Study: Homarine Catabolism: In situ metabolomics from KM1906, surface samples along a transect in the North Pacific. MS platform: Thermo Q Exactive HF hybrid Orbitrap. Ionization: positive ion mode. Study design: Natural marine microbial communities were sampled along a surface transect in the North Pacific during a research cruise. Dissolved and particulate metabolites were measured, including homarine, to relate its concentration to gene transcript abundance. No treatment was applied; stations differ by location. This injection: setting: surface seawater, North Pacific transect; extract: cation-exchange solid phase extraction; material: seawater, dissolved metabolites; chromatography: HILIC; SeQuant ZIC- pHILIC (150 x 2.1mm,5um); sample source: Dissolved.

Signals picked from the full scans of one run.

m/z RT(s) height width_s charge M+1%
292.015 329 1.4e5 30 - -
136.051 330 1.3e5 29 - -
250.988 333 3.2e6 163 - -
81.045 333 1.2e5 232 - -
97.085 334 3.6e5 5 - -
265.004 336 2.9e5 324 - -
338.342 337 8.0e5 146 - -
97.085 337 3.7e5 5 - -
119.061 337 9.1e4 25 - -
276.196 338 7.4e5 603 1 20
114.092 338 4.4e5 14 - -
139.059 339 3.7e5 32 1 8
131.043 340 9.9e4 11 - -
61.040 343 7.7e5 8 - -
141.074 344 5.8e7 34 1 5
142.080 344 1.8e7 34 1 8
138.055 344 4.9e6 34 - -
97.085 344 4.1e5 14 - -
140.068 344 2.8e5 31 - -
95.025 344 1.6e5 119 - -
520.356 344 1.5e5 9 1 36
199.127 344 1.5e5 16 - -
341.104 345 6.2e5 79 1 10
284.197 345 3.7e5 76 1 16
98.091 345 1.4e5 29 - -
111.092 347 5.8e5 87 - -
96.081 348 4.5e5 12 - -
181.102 348 3.8e5 27 1 6
135.097 348 1.6e5 8 - -
72.082 350 6.3e5 112 1 5
80.050 350 1.1e5 16 - -
212.074 350 9.2e4 25 - -
207.124 351 3.2e5 527 - -
112.062 351 2.7e5 12 - -
125.071 351 2.4e5 25 - -
95.061 351 1.7e5 28 - -
324.077 351 1.3e5 48 - -
134.091 352 9.5e4 19 - -
61.040 353 8.7e5 21 - -
116.107 353 3.1e5 69 1 10
339.265 353 2.9e5 120 1 26
118.123 354 1.9e5 23 - -
96.081 355 4.4e5 119 - -
92.038 356 7.7e5 266 - -
114.092 358 5.0e5 154 - -
84.064 358 1.8e5 345 - -
125.071 359 2.2e5 10 - -
98.097 359 1.3e5 96 - -
128.131 368 8.8e4 13 - -
125.071 373 2.2e5 12 - -
174.137 373 2.0e5 31 - -
131.118 375 1.8e5 31 - -
128.131 375 9.4e4 17 - -
141.114 376 9.8e4 13 - -
87.092 382 2.3e5 20 - -
75.101 383 1.9e5 41 - -
163.050 386 1.6e5 34 - -
140.959 387 9.2e4 24 - -
247.167 390 1.3e6 324 1 15
99.056 396 1.0e5 26 - -
137.046 397 1.7e5 31 1 8
125.071 398 2.4e5 34 - -
131.118 398 1.7e5 17 - -
89.108 399 2.0e5 73 1 9
166.050 405 9.1e4 30 - -
99.056 406 1.1e5 17 - -
131.118 409 1.7e5 129 - -
87.092 410 2.4e5 84 - -
144.102 411 1.2e5 26 - -
141.074 412 7.5e5 4 - -
116.107 413 2.2e5 7 - -
141.114 413 1.1e5 23 - -
89.108 415 1.9e5 6 - -
127.073 419 1.0e6 25 1 4
76.076 420 4.8e6 25 1 3
75.101 421 2.0e5 17 - -
139.050 423 1.9e5 20 - -
116.052 423 1.2e5 22 - -
287.008 424 1.4e5 22 - -
117.049 426 5.0e6 23 1 2
112.051 426 5.7e5 24 1 5
116.107 426 2.2e5 32 - -
139.031 426 1.7e5 23 - -
245.981 426 1.1e5 21 - -
233.090 426 1.1e5 15 - -
132.102 427 3.5e5 114 - -
225.208 427 1.3e5 137 - -
124.100 427 9.4e4 4 - -
130.159 435 3.3e5 33 - -
181.012 442 4.7e7 23 1 3
180.008 442 8.5e5 23 - -
119.992 442 1.1e5 20 - -
172.116 442 9.4e4 193 - -
97.085 443 1.1e5 11 - -
141.074 444 2.9e5 9 - -
89.108 446 2.1e5 66 - -
111.092 447 4.5e5 95 - -
141.114 447 1.3e5 57 - -
133.099 451 3.3e5 9 - -
123.103 451 1.2e5 21 - -
